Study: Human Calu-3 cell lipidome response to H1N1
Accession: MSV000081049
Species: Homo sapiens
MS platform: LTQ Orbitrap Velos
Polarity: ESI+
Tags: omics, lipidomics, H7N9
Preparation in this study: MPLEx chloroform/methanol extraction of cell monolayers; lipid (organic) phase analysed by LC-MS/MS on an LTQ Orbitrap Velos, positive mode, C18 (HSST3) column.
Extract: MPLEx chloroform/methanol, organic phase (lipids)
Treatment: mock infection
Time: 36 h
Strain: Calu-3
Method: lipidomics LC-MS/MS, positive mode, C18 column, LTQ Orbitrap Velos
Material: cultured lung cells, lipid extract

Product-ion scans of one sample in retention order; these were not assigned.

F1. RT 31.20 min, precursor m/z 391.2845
71.1017:6 113.0524:28 148.9447:86 166.9649:19 260.9935:30 279.0864:100

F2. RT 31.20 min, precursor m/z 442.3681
101.1376:20 437.0447:23 442.3644:100

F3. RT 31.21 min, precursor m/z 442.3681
270.2275:27 283.3102:20 284.1787:16 313.2090:52 330.1943:20 354.3445:16 369.3471:16 382.3794:32 383.3459:26 386.8651:16 399.2762:19 424.4034:87 425.3596:100 426.3935:15

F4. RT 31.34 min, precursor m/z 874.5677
656.2490:14 689.6821:100 754.8125:14 760.3456:18 776.7594:16 787.5386:98 790.6414:12 799.6532:12 814.6307:19 815.5930:26 828.5192:12 838.2059:24 852.1874:24 856.5245:67

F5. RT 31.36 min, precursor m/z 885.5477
184.0731:100 185.0767:8 267.2100:6 283.0189:5 285.2211:7 341.2469:19 341.3052:21 625.5171:8

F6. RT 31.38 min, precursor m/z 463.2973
107.8682:37 124.9998:80 127.0755:64 139.0760:86 184.0724:79 189.1458:38 224.9778:95 275.0057:100 351.0408:82 407.1029:78 417.3686:48 445.4077:34

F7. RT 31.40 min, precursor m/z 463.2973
309.2622:4 404.1323:6 405.2510:7 407.2273:26 421.2186:5 445.3628:100 446.2914:18

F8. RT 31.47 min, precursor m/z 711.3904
184.1099:41 343.0501:43 519.5413:100 549.3081:40 580.3995:41 613.6044:69 625.9634:69 646.9673:38 651.7908:75 667.4060:40 669.3044:69 674.6527:62 692.7872:62 693.4244:98

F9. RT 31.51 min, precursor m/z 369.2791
135.1234:20 161.0503:27 189.1531:31 203.1941:24 215.2444:19 233.1653:30 243.1820:42 257.2497:30 259.2478:28 273.2332:29 287.2055:34 324.2816:100 327.0384:58 351.1491:33

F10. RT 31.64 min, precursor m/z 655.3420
598.2984:20 599.3165:100

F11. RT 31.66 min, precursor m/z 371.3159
128.9549:13 147.0908:16 195.0607:13 241.1746:29 259.2262:100 295.0204:12 311.0109:16 324.8933:8 328.9763:89 343.3193:8 353.1497:51 355.1383:56 362.3441:6 371.3193:88

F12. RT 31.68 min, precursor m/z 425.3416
219.1794:7 220.2086:5 365.2032:11 367.3086:4 368.2798:14 369.2656:100 389.2001:5 407.2480:33 408.2511:7 410.2032:11

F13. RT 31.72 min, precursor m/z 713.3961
294.3652:31 313.3329:53 487.2328:49 570.8765:30 580.3716:30 593.8836:41 626.8090:29 628.1487:55 653.5482:48 654.5233:100 655.3796:32 694.4634:33 695.5381:86 696.5386:63

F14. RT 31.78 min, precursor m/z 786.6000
184.0020:100 568.3644:8 601.6425:6 688.6760:6 726.4829:7 727.4939:18 728.5381:5 768.5421:22 769.5227:8 786.5903:74

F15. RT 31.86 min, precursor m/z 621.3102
377.0754:4 509.1895:12 565.2793:100 591.4111:6

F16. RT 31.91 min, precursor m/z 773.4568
183.9687:86 387.3531:18 595.5464:13 603.3086:16 673.7026:12 675.4519:17 688.6672:13 699.7704:16 713.8389:64 714.5646:100 715.1902:22 743.3275:32 755.3877:46 756.7545:24

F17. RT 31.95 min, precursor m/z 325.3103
83.0816:17 109.1486:16 179.2132:14 235.1776:20 257.2350:33 265.0608:42 266.0039:17 267.2380:17 269.2317:15 283.0657:16 283.9273:15 289.3299:18 307.2031:100 308.2299:12

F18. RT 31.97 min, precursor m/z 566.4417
104.1070:82 105.1102:26 117.0100:100 147.0204:21 184.0730:18 307.1083:14 308.1127:15 321.0295:16 364.1751:26 378.0930:15 454.1224:18 480.1775:22 510.1879:52 566.4473:46

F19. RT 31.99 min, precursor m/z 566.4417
364.2076:5 369.3429:32 454.1795:5 479.2293:6 505.4427:5 506.4854:5 507.5185:4 508.5824:4 509.2827:13 510.2191:100 511.2359:15 536.3477:13 548.4561:20 549.3499:19

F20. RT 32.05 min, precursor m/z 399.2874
121.0188:9 199.0967:10 273.3104:12 283.2824:14 285.3459:23 299.1132:100 302.7968:8 313.1936:12 323.0696:9 353.4169:15 356.1496:12 357.3064:20 363.3168:21 381.3531:79

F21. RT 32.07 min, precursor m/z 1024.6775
520.5671:29 550.5291:18 768.3278:17 884.9814:17 904.3867:30 937.7041:17 939.6953:41 944.6111:32 955.0699:18 980.6548:21 988.6113:21 997.7729:19 1006.1166:17 1006.7574:100

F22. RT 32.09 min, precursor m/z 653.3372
117.0100:18 149.0361:49 179.0465:65 307.1093:18 359.1405:13 363.1717:63 419.2347:12 509.1848:15 527.3276:14 535.2363:11 557.3383:26 565.2473:27 621.3094:37 653.3359:100

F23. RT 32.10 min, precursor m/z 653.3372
363.1888:5 433.2161:5 489.3701:5 509.1651:7 527.3685:5 541.2761:6 557.3375:11 565.2697:37 575.3561:15 597.3022:13 621.3171:100

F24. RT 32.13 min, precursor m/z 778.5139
152.0063:7 184.0729:100 185.0767:8 219.1726:5 342.1424:14 370.1731:16 560.3071:12

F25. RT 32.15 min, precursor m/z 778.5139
184.1826:4 342.0650:9 370.1230:16 518.4224:2 560.4149:35 588.4034:8 637.6147:2 654.7025:2 719.5854:7 734.3176:2 742.3715:2 760.5626:3 769.9088:2 778.5074:100

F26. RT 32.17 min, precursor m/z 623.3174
364.2444:4 511.2652:15 565.4192:4 566.2672:21 567.2610:100 593.3582:6 605.2792:7

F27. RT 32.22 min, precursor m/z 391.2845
71.0592:7 113.1281:26 148.9954:77 166.9707:18 261.1014:28 279.0899:100 373.2542:4

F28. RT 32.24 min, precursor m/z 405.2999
159.1674:14 237.0953:11 247.1531:27 261.2623:13 289.1273:24 291.2939:11 327.0282:11 343.0414:14 345.1249:40 360.8209:14 363.1010:48 375.0504:26 387.2076:100 388.3103:25

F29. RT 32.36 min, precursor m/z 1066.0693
110.0601:9 138.0548:16 156.0651:5 518.0411:8 546.0348:100 574.0664:8 602.0601:19

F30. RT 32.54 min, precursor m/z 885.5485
184.0730:100 185.0765:12 285.2217:7 341.2470:11 341.3045:9

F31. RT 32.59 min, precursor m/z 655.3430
117.0100:78 245.0935:36 246.0968:31 353.1874:29 354.1909:52 355.1932:40 384.2013:27 385.2041:25 392.1100:48 393.1124:36 447.1693:29 448.1725:81 449.1750:83 655.3421:100

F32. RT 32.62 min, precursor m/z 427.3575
128.9876:13 269.1639:100 287.1644:23 367.0922:4 409.1913:11

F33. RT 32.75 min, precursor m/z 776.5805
183.9488:100 185.1791:8 312.3253:7 330.3461:4 385.2783:6 386.3033:5 591.5929:27 635.4795:5 636.4061:5 716.3207:6 717.4968:9 718.4080:7 758.6318:51 759.5024:10

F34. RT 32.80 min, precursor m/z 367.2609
159.1201:5 163.1581:4 175.0537:5 233.2797:6 265.1511:4 307.1225:15 308.9132:100 311.2914:5 323.0980:5 325.2079:4 331.2133:6 339.9573:40 349.2257:34

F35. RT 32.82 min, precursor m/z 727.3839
606.6783:15 626.1910:10 628.7061:26 665.5092:10 666.8760:21 667.5782:100 668.4960:15 669.3654:28 671.3646:76 682.5079:14 708.5037:26 709.4174:25 710.2069:15 718.0148:11

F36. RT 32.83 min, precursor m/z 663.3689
95.0854:5 184.0728:17 399.1479:6 495.2651:44 527.3003:12 551.3269:33 605.3142:100 607.3949:6

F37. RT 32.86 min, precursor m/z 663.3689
194.9302:10 453.1863:13 473.2909:15 518.3653:10 527.4496:40 533.6688:19 551.3565:28 563.2017:11 578.9209:12 607.4331:100 618.0898:10 626.8544:11 645.0133:39 646.0144:28

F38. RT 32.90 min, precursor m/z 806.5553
603.5186:15 621.5555:100 623.5787:7 719.5375:14 747.5377:61 751.0967:4 770.4462:4 788.5018:20

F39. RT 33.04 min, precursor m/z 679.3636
184.0732:14 335.0759:10 423.4099:12 473.1420:13 548.7504:10 618.3076:29 619.2452:27 620.4013:13 621.3842:22 635.1422:12 635.7606:15 649.9990:13 661.2397:100 662.0578:15

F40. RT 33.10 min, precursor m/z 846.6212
299.0768:14 510.5384:11 518.4443:9 521.5066:10 661.6689:100 663.5988:10 759.4871:13 783.1764:8 787.5769:58 802.6414:14 803.5879:15 819.0699:11 828.6276:68 829.2798:14

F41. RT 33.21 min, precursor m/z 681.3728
106.8783:5 184.0726:33 235.9488:6 262.2524:75 263.2559:38 264.2682:9 267.8541:6 500.4768:6 507.6801:6 519.4865:10 621.3098:100 622.3142:28 658.9708:6 681.3721:13

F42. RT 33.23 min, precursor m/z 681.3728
262.1548:21 337.0926:18 383.3177:31 464.3271:19 493.2075:14 501.5617:72 507.3736:21 509.3630:17 561.5168:22 617.1791:19 621.3420:100 622.3205:66 637.2172:22 663.3572:62

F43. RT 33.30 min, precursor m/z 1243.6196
280.1660:8 621.3663:47 622.4121:100 623.3144:71 863.2761:6 933.6844:13 1092.7177:6 1158.5234:6 1225.7323:16 1234.9037:7

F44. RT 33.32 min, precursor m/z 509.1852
223.0465:12 279.0786:8 397.0748:4 453.1533:100

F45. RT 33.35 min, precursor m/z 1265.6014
643.3627:51 644.3051:100 645.3301:51

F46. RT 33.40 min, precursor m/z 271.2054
100.9398:5 159.1261:18 187.1336:17 215.0863:100 253.2862:4

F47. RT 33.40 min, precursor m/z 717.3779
97.0760:35 163.1131:8 184.0729:100 185.0773:10 196.7670:6 217.1585:12 219.1741:42 260.1658:5 310.9591:5 430.5156:5 453.1002:10 509.1713:8 510.1749:7 519.4954:6

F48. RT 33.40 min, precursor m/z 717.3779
173.0608:27 184.0701:13 184.9928:15 323.0831:16 367.0839:15 368.1121:13 434.3446:29 475.1979:17 513.1503:100 545.7036:24 619.6909:36 643.4175:23 659.2307:46 688.5814:15

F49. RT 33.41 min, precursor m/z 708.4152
184.0730:100 185.0763:11 621.3097:17

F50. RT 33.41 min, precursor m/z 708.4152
151.1031:22 155.1463:24 184.0365:28 398.1611:25 447.4229:58 483.4506:27 550.2780:53 562.4821:23 563.5791:47 573.7462:60 619.2719:66 621.5698:100 623.3969:69 690.3810:89

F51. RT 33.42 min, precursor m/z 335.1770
193.1065:4 213.1624:11 215.0331:4 223.0417:35 231.1668:4 243.1762:38 271.1700:37 277.2558:17 279.1007:100 281.1240:6 305.2421:5

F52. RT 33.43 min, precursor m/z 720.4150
163.1141:26 343.3072:25 444.3080:28 462.3588:37 493.2599:41 510.6834:44 513.1644:34 515.0496:100 621.4587:49 660.3427:41 661.5425:58 678.3774:32 702.2690:40 711.9974:83

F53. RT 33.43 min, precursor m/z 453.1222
223.0159:23 279.0801:6 397.0323:100 453.1171:25

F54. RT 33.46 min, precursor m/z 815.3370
182.2139:15 184.0005:23 435.4850:20 486.3088:27 497.5731:15 503.1103:18 521.5840:28 632.7853:55 688.1605:11 706.1344:10 757.0194:27 797.3553:100 799.0283:26 800.3602:33

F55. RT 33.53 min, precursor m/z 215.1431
131.1638:14 155.0825:25 158.9971:100 171.8986:8 197.1756:16

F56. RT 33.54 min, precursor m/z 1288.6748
668.1927:36 710.5280:13 736.6204:24 760.4370:32 890.5709:27 960.8575:26 1083.6036:20 1185.4558:30 1207.4585:32 1230.2064:18 1258.9037:34 1270.8542:100 1272.3030:33 1273.6537:21

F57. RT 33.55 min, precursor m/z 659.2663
177.1656:64 221.1835:33 264.0353:58 319.3492:76 319.9911:74 321.1794:50 359.4418:81 371.0125:49 453.1049:50 461.4982:100 525.0212:42 604.4443:43 631.2874:51 638.2794:33

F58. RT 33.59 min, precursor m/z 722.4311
184.0397:80 327.1905:32 456.1729:39 478.4877:34 496.4182:100 502.4645:48 511.4568:35 517.1760:50 622.3353:97 661.5040:34 665.2510:34 667.5149:35 685.1891:33 705.5443:79

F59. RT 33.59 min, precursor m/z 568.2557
216.1466:30 223.0512:40 224.0548:47 225.0567:26 272.2091:36 273.2127:24 274.2151:19 280.1183:33 281.1204:23 455.1284:32 456.1308:51 511.1904:27 512.1928:100 568.2564:86

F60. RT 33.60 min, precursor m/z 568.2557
217.2104:6 243.1401:12 335.3609:8 336.2948:8 338.1913:22 362.2888:9 378.9515:5 454.3771:10 455.1982:10 511.3685:100 512.3561:79 513.5714:9 550.2119:15 553.1065:11

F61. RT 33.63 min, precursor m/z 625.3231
147.1166:2 148.1199:2 149.1232:1 247.0020:2 297.1141:1 379.0966:1 380.0979:2 381.1006:1 434.1578:2 435.1585:8 436.1618:15 437.1646:11 569.2661:1 625.3218:100

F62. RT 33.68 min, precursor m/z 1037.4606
511.3386:29 741.3575:40 771.2133:23 809.5388:32 864.8190:26 898.5721:26 951.1544:41 973.7833:54 977.4493:36 979.2695:25 983.3528:33 1007.4044:59 1019.0726:100 1019.7427:31

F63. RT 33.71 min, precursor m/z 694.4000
358.3169:38 364.2629:37 490.1293:100 511.8051:98 523.5748:55 541.3067:62 557.9387:66 621.4301:46 638.2209:67 648.6846:40 673.8647:69 676.3321:84 677.1390:50 678.3397:80

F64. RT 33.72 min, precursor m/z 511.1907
223.0514:16 224.0549:15 225.0573:9 242.0655:2 279.1140:5 280.1177:6 281.1203:6 298.1285:2 299.1303:2 398.0628:2 399.0649:4 454.1252:8 455.1284:38 511.1905:100

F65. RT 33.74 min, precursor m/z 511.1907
222.9999:5 223.9988:4 454.1812:26 455.1086:100

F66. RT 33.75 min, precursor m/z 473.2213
147.0206:8 165.0310:6 305.1302:10 361.0936:5 361.1930:100 417.1590:26 417.2555:38 473.2213:20

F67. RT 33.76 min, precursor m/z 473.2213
361.1551:13 417.2075:100

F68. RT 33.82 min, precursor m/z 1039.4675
265.2446:35 644.4216:37 656.7049:39 685.4916:44 715.9388:42 779.4751:55 822.6063:38 874.7053:31 918.5598:84 919.5796:79 952.6746:35 954.4929:49 995.6984:39 1021.6321:100

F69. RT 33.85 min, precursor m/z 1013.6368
393.3185:19 643.4160:100 702.1373:4 851.4288:9 926.3687:6 928.3949:9 929.3176:6 951.0022:4 953.6456:7 956.1707:18 957.5271:11 995.1556:20 995.9282:14 996.6742:8

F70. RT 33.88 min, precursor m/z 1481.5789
603.2827:50 917.4459:38 1130.8385:30 1140.5668:32 1254.3979:60 1281.8185:79 1383.1775:39 1421.6815:62 1427.2892:52 1438.1682:55 1462.7998:28 1471.7731:30 1475.7452:100 1481.5839:38

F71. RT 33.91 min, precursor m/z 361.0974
210.9537:5 240.1817:4 305.0604:100 306.0398:8

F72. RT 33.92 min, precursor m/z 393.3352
209.0157:19 281.2934:18 295.1069:18 337.1351:100 375.2891:65 376.1736:32

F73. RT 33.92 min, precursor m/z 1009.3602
317.0550:4 465.0477:8 479.0796:10 480.0835:11 481.0787:85 499.0894:9 896.2322:6 897.2314:100

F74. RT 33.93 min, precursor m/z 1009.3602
897.2546:21 952.3932:13 953.2656:100

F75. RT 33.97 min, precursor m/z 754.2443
184.0523:69 567.4283:15 571.6982:26 604.4131:14 655.6272:34 693.6082:47 694.6609:36 695.6080:100 697.5112:16 698.5947:15 709.7922:35 721.5847:19 735.7056:34 736.5178:37

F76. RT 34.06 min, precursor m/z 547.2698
136.9955:7 219.2454:7 237.1660:23 265.1647:7 293.2620:11 311.3587:32 339.2507:34 392.4173:10 451.0066:9 487.0493:19 502.8845:9 528.4254:40 529.3842:100 530.3611:46

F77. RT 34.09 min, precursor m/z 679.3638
184.0382:69 335.2731:39 425.3851:25 494.9005:40 573.5405:27 578.0978:22 594.8756:41 618.7792:22 620.4181:21 623.4396:47 635.2444:32 660.9066:62 661.6313:100 662.5560:87

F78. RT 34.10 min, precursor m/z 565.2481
241.1983:4 271.1768:8 279.0303:5 335.1240:14 365.2613:8 423.3892:5 424.4049:20 453.2499:6 509.2068:100 546.4600:7 547.3902:46 548.3320:4

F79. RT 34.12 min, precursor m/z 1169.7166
408.2103:44 807.5304:59 811.5338:47 815.5438:71 1023.1562:67 1108.6279:89 1109.6444:41 1125.4702:90 1136.6000:68 1137.4689:41 1138.0906:83 1146.8431:45 1152.1904:100 1153.5720:59

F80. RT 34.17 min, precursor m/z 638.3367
581.0706:8 582.2473:72 620.2787:9 621.2921:100 621.9080:6

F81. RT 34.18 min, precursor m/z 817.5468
106.8849:4 163.1116:20 184.0730:55 185.0761:6 219.1740:100

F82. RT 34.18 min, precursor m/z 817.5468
219.2158:7 431.3143:10 457.2736:5 481.3814:9 507.2364:9 576.3276:51 632.3665:100 688.5099:29 758.5952:8 799.5378:17

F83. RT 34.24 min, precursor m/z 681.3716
133.9632:5 184.0730:100 185.0762:11 201.9810:5 240.0236:5 247.7619:5 262.2510:7 320.8307:5 342.2364:5 417.7571:5 423.0120:5 536.2651:5 559.7966:5 572.0903:5

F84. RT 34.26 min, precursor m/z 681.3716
184.1305:23 397.2405:23 429.2758:30 470.8922:25 484.1678:21 580.2395:37 597.1662:36 600.4459:27 620.8248:38 635.7114:25 662.7897:100 663.4372:67 664.3995:52 672.2496:25

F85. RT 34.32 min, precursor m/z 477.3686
154.9606:23 312.9672:13 323.2337:35 343.2854:16 389.9641:13 391.7261:28 393.0710:30 417.1941:26 421.2523:42 435.3213:15 447.9035:12 452.4838:13 459.3272:100 460.3022:45

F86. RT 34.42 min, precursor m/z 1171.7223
547.3163:25 608.4995:100 815.4635:27 1009.7091:22 1074.5032:33 1110.5785:42 1111.4816:23 1114.3268:33 1127.4019:26 1136.3741:25 1140.2876:40 1143.6212:39 1144.3174:22 1154.1082:95

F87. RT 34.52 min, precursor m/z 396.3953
95.0849:12 159.0800:12 183.0161:11 211.0296:10 223.0511:100 232.2775:10 241.0622:43 247.9386:10 268.0367:12 302.1947:10 306.7527:13 317.9878:11 341.1403:13 341.8394:11

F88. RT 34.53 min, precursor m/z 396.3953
210.0737:16 223.1274:100 270.0423:18 274.1890:16 304.3082:16 305.3795:27 310.2058:16 311.0675:29 322.3908:34 327.3037:17 357.9502:16 366.1305:30 378.0900:52 379.2731:16

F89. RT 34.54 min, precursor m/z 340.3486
305.2670:43 322.3221:6 323.2812:100 340.3485:14

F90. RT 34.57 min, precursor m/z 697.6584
154.9288:24 438.7812:26 518.5353:100 536.6133:32 561.6708:33 574.6254:27 599.6102:30 607.4963:28 639.1725:27 653.4340:29 654.6554:30 655.4690:52 681.0986:48 681.9225:41

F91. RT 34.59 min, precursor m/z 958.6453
620.6381:21 621.4070:100 804.5770:20 855.6604:20 871.5645:30 873.5502:71 884.9321:22 885.5492:40 897.5430:29 915.6262:23 916.3322:20 928.3502:42 940.1686:60 941.1309:73
